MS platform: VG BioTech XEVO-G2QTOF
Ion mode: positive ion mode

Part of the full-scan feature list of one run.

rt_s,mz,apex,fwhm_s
384,544.312,1.6e2,4
384,253.179,1.2e2,5
384,499.240,2.3e2,4
384,500.281,2.1e2,2
384,89.505,1.3e2,3
385,516.262,3.8e2,4
385,529.301,2.2e2,1
385,499.231,1.9e2,2
385,169.981,1.8e2,5
385,537.186,3.3e2,4
385,467.230,2.9e2,4
385,511.194,2.8e2,4
385,544.293,1.8e2,5
385,567.308,1.6e2,5
385,580.179,1.4e2,1
385,617.290,1.3e2,11
385,481.226,2.3e2,4
385,982.485,1.8e2,1
385,483.249,1.7e2,5
385,635.317,1.7e2,3
385,579.199,1.6e2,5
385,188.960,1.5e2,4
385,522.191,1.4e2,3
385,529.217,1.3e2,5
385,223.988,1.3e2,10
387,529.290,1.7e2,3
387,453.263,1.6e2,3
387,171.993,1.2e2,5
387,126.970,1.2e2,6
387,674.230,3.1e2,5
387,675.225,2.3e2,4
387,437.268,1.6e2,6
387,128.950,1.6e2,13
387,130.961,1.5e2,6
387,186.960,1.3e2,4
388,171.137,2.6e2,8
388,171.152,1.9e2,2
389,692.386,3.0e2,2
389,149.928,2.0e2,2
389,673.361,2.0e2,2
